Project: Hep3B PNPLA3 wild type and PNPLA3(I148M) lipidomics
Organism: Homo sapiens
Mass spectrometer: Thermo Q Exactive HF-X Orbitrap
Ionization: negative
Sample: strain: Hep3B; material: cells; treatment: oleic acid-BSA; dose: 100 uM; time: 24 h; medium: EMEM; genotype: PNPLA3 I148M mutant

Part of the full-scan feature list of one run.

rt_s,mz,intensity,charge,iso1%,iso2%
1125,1011.812,5.5e4,-,-,-
1127,840.622,5.3e4,-,-,-
1127,738.583,5.0e4,-,-,-
1127,985.796,3.7e4,1,63,-
1127,820.741,4.0e4,-,-,-
1128,846.756,5.7e4,1,72,-
1128,1012.815,4.7e4,1,54,-
1128,248.889,4.7e4,-,-,-
1129,1474.981,9.0e4,-,-,-
1129,834.756,7.5e4,1,70,-
1129,711.479,6.0e4,2,80,-
1129,214.491,5.6e4,-,-,-
1130,1445.946,1.6e5,1,72,-
1130,839.619,7.1e4,-,-,-
1130,1513.932,4.5e4,1,119,67
1131,741.569,3.8e4,-,-,-
1132,1473.976,9.6e4,-,-,-
1132,856.681,4.6e4,-,-,-
1133,552.544,7.7e4,-,-,-
1135,1385.948,4.0e4,1,73,-
1135,1471.961,9.9e4,1,87,-
1136,735.582,2.2e5,-,-,-
1136,1411.965,1.1e5,1,66,30
1136,724.487,4.0e4,2,111,-
1137,249.035,4.8e4,-,-,-
1141,1476.999,9.1e4,-,-,-
1142,244.900,1.0e5,-,-,-
1143,1437.981,7.5e4,1,110,48
1145,1373.947,6.2e4,1,106,52
1145,1421.945,6.1e4,1,102,-
1146,846.756,1.1e5,1,69,-
1146,820.741,1.0e5,1,46,-
1147,1399.963,3.3e5,1,87,42
1147,715.613,6.9e4,-,-,-
1147,822.755,5.5e4,1,57,-
1148,848.771,3.4e5,1,54,17
1148,551.541,1.8e5,-,-,-
1149,249.035,8.1e4,-,-,-
1150,1515.949,5.4e4,1,118,58
1150,248.941,4.2e4,-,-,-
1152,712.487,5.9e4,2,80,-
1152,1447.962,1.8e5,1,83,-
1152,214.493,6.4e4,-,-,-
1153,1583.936,3.9e4,1,91,-
1155,565.556,2.2e5,-,-,-
1155,1473.977,1.5e5,1,86,74
1155,229.905,6.4e4,-,-,-
1155,288.140,5.6e4,-,-,-
1155,725.495,5.0e4,2,81,-
1155,248.980,4.1e4,-,-,-
1155,297.059,4.1e4,-,-,-
1155,625.577,4.0e4,-,-,-
1155,627.593,3.7e4,-,-,-
1156,1541.966,5.6e4,1,78,-
1157,248.972,3.2e5,-,-,-
1157,736.585,1.1e5,-,-,-
1157,862.686,5.7e4,-,-,-
1157,1609.951,4.3e4,1,116,-
1158,1294.127,6.0e4,1,75,46
1158,462.323,3.9e4,-,-,-
1159,440.419,6.3e4,-,-,-
1160,1413.978,5.4e4,1,89,-
1161,566.560,9.3e4,-,-,-
1162,640.912,4.6e4,-,-,-
1162,1479.013,4.1e4,1,80,-
1164,555.498,3.0e5,-,-,-
1164,583.530,2.4e5,-,-,-
1164,541.483,9.3e4,-,-,-
1164,1439.995,7.2e4,1,98,45
1164,672.860,4.4e4,-,-,-
1165,848.772,6.9e4,1,51,-
1165,578.869,4.6e4,-,-,-
1165,394.892,3.9e4,-,-,-
1166,822.756,6.1e4,1,68,-
1166,410.951,4.4e4,-,-,-
1166,692.856,3.9e4,-,-,-
1166,572.853,3.9e4,-,-,-
1167,248.890,1.1e5,-,-,-
1167,624.868,5.7e4,-,-,-
1167,650.868,5.3e4,-,-,-
1167,462.880,4.7e4,-,-,-
1167,472.917,4.6e4,-,-,-
1167,646.857,4.0e4,-,-,-
1167,504.865,3.9e4,-,-,-
1167,525.471,3.9e4,-,-,-
1168,510.881,5.5e4,-,-,-
1168,1013.826,6.4e4,1,69,-
1168,724.873,4.0e4,-,-,-
1169,1592.374,4.9e4,1,119,87
1169,364.880,3.9e4,-,-,-
1169,844.596,3.9e4,-,-,-
1170,769.571,4.8e4,-,-,-
1170,1375.964,3.7e4,-,-,-
1172,995.877,1.6e5,1,75,-
1172,1450.980,9.3e4,-,-,-
1172,799.610,4.4e4,-,-,-
1172,1063.863,3.7e4,-,-,-
1173,1431.005,6.7e4,-,-,-
1173,1423.962,3.8e4,-,-,-
1174,1401.978,1.5e5,1,94,39
1175,249.036,8.0e4,-,-,-
1175,1294.125,4.7e4,1,75,-
1176,1475.991,1.0e5,1,93,-
1176,587.471,3.7e4,-,-,-
1177,611.562,1.7e5,1,49,-
1177,1449.977,1.1e5,-,-,-
1177,527.467,3.7e5,-,-,-
1177,579.572,1.7e5,-,-,-
1177,569.514,6.0e4,1,58,-
1178,214.493,7.3e4,-,-,-
1179,606.948,6.0e4,-,-,-
1179,216.981,5.1e4,-,-,-
1179,376.904,4.3e4,-,-,-
1179,581.138,3.8e4,-,-,-
1180,430.069,8.4e4,-,-,-
1180,248.932,8.0e4,-,-,-
1180,386.940,7.8e4,-,-,-
1180,248.993,7.5e4,-,-,-
1180,407.169,6.9e4,-,-,-
1180,436.877,5.1e4,-,-,-
1180,472.082,4.4e4,-,-,-
1181,848.772,2.6e5,1,68,-
1181,446.906,2.5e5,-,-,-
1181,219.878,1.0e5,-,-,-
1181,317.951,7.4e4,-,-,-
1181,462.880,6.4e4,-,-,-
1181,240.928,5.4e4,-,-,-
1181,440.889,4.6e4,-,-,-
1181,268.954,4.4e4,-,-,-
1181,226.972,3.9e4,-,-,-
1182,248.888,2.3e5,-,-,-
1182,299.919,2.2e5,1,15,-
1182,332.922,1.8e5,-,-,-
1182,348.954,1.6e5,-,-,-
1182,228.963,4.2e4,-,-,-
1183,250.964,3.5e5,-,-,-
1183,248.945,2.8e5,-,-,-
1183,248.892,1.8e5,-,-,-
1183,485.000,1.3e5,-,-,-
1183,336.942,1.0e5,-,-,-
1183,216.879,1.0e5,-,-,-
1183,227.982,8.0e4,-,-,-
1183,224.880,7.6e4,-,-,-
1183,464.955,5.6e4,-,-,-
1183,239.129,4.9e4,-,-,-
1183,514.454,4.1e4,-,-,-
1183,280.966,3.7e4,-,-,-
1184,514.893,1.7e5,-,-,-
1184,250.108,1.1e5,-,-,-
1184,580.576,8.2e4,-,-,-
1184,873.718,7.9e4,-,-,-
1184,372.901,7.0e4,-,-,-
1184,396.968,6.2e4,-,-,-
1184,394.892,5.8e4,-,-,-
1184,328.980,5.4e4,-,-,-
1184,531.409,5.1e4,-,-,-
1184,874.787,5.0e4,-,-,-
1184,875.791,4.7e4,1,84,-
1184,316.958,4.5e4,-,-,-
1184,215.128,4.2e4,-,-,-
1184,210.969,4.0e4,-,-,-
1184,387.102,3.8e4,-,-,-
1184,623.599,4.5e4,-,-,-
1184,326.905,4.3e4,-,-,-
1184,1442.010,4.3e4,1,93,-
1184,439.888,4.2e4,-,-,-
1184,260.916,4.1e4,-,-,-
1185,248.948,2.7e5,-,-,-
1185,249.032,2.2e5,-,-,-
1185,402.985,1.6e5,-,-,-
1185,248.988,7.8e4,-,-,-
1185,498.153,6.6e4,-,-,-
1185,435.894,6.2e4,-,-,-
1185,285.909,6.0e4,-,-,-
1185,330.993,5.9e4,-,-,-
1185,300.902,4.8e4,-,-,-
1185,265.148,3.9e4,-,-,-
1186,300.974,2.0e5,-,-,-
1186,204.970,1.7e5,-,-,-
1186,238.932,1.5e5,-,-,-
1186,949.750,1.0e5,1,57,-
1186,485.420,9.6e4,-,-,-
1186,239.092,8.1e4,-,-,-
1186,266.932,5.6e4,-,-,-
1186,221.154,5.5e4,-,-,-
1186,429.151,5.3e4,-,-,-
1186,300.096,4.8e4,-,-,-
1187,400.909,1.7e5,-,-,-
1187,267.010,1.6e5,-,-,-
1187,214.490,1.1e5,-,-,-
1187,304.914,8.4e4,-,-,-
1187,236.105,6.2e4,-,-,-
1187,248.714,4.9e4,-,-,-
1187,356.144,4.6e4,-,-,-
1187,302.829,4.5e4,-,-,-
1188,472.917,5.3e4,-,-,-
1188,453.926,5.1e4,-,-,-
1188,265.950,4.9e4,-,-,-
1188,506.982,4.7e4,-,-,-
1188,597.546,4.6e4,-,-,-
